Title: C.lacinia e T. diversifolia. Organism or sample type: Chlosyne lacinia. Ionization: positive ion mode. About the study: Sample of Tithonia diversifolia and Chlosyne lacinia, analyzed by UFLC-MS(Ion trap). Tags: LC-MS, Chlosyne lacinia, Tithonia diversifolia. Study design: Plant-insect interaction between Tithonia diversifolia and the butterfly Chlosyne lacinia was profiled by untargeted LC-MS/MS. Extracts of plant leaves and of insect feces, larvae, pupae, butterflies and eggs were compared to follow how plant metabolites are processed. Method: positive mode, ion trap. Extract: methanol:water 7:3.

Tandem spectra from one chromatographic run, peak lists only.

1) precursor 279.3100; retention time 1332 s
149.141 78
191.179 4
194.117 4
201.111 17
205.084 22
219.123 100
223.180 6
243.238 5

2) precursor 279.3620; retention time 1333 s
149.145 69
201.089 8
203.059 6
205.133 21
219.125 100
220.211 4

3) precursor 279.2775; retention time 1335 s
149.085 53
177.117 6
201.120 11
205.084 19
219.127 100
222.054 4

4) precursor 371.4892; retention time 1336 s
129.174 100
147.930 5
241.243 24
259.294 33
340.242 5
355.022 5

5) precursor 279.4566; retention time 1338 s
149.143 39
194.048 5
201.135 7
205.151 19
219.115 100
261.285 4

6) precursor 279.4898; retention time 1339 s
149.112 60
201.081 18
205.091 24
219.135 100
221.117 5
223.193 4

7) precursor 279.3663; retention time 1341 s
149.129 94
201.115 34
205.099 42
219.124 100
243.180 4

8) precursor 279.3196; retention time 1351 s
149.100 49
162.148 5
195.199 7
201.152 16
204.022 5
205.131 25
219.172 100
222.117 7

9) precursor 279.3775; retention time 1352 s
149.110 43
201.171 20
205.210 14
219.145 100
232.929 5

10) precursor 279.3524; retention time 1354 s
149.075 52
201.117 21
204.865 11
205.129 28
219.130 100

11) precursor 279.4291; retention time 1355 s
149.075 48
201.139 13
205.114 21
215.047 5
219.148 100

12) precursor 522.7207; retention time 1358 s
184.163 100
504.467 67
505.413 15

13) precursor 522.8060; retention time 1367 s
184.164 100
185.168 5
504.472 52
505.500 20

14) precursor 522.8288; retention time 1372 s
184.171 100
504.457 75
505.486 11

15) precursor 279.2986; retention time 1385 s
149.146 100
181.180 7
191.117 6
201.167 15
205.157 30
215.211 4
219.159 96
238.023 7

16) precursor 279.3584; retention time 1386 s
149.094 30
201.043 10
205.136 12
219.117 100

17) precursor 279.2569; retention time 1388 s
149.150 44
187.226 5
201.073 14
205.125 26
219.117 100
269.179 5

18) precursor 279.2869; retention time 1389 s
149.102 100
195.180 12
201.117 21
205.061 34
219.125 78
223.117 5
263.176 5

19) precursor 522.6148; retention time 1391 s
184.129 45
504.445 100
505.522 17

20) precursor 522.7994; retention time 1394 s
184.175 53
504.461 100
505.424 20

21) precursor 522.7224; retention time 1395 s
184.173 32
504.455 100
505.519 13

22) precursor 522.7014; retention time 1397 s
184.195 32
504.452 100
505.449 19

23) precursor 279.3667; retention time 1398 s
149.087 43
201.108 11
205.143 12
219.134 100

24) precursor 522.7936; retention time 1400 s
184.126 39
504.473 100
505.478 22

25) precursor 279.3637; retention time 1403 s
149.153 27
201.109 10
205.069 16
215.202 7
219.127 100
242.194 5

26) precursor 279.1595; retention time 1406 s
149.108 59
201.135 9
205.189 12
219.137 100
223.157 15

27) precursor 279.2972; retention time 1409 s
149.121 86
201.075 19
205.144 34
219.145 100
233.148 6
260.992 5

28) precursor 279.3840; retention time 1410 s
149.121 39
201.228 12
205.100 22
219.111 100
251.023 4

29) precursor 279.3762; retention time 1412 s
149.101 53
201.152 26
204.807 5
205.115 27
219.157 100
256.805 5

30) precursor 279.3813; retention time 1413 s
149.165 44
201.137 22
205.149 37
219.127 100
261.294 5

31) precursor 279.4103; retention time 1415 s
149.102 49
201.135 25
205.052 15
219.134 100

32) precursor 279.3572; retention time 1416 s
149.127 52
201.129 18
205.148 26
219.145 100

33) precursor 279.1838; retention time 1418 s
149.114 87
201.105 18
205.081 16
219.129 100
223.233 6

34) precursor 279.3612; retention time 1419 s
149.105 48
201.156 21
205.151 20
219.146 100

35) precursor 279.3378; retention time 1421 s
149.110 41
201.125 5
204.831 5
205.146 18
219.118 100

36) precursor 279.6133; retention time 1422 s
149.111 64
150.037 6
201.045 10
205.135 70
219.168 100
233.228 4
261.179 4
263.242 6

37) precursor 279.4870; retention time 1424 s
149.112 33
201.085 13
205.176 19
219.133 100

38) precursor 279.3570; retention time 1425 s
149.149 33
201.141 13
205.125 25
219.133 100

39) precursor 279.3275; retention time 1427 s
149.100 45
201.101 10
205.074 11
219.137 100

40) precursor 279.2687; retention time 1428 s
149.135 37
167.121 4
201.165 11
205.094 24
219.118 100
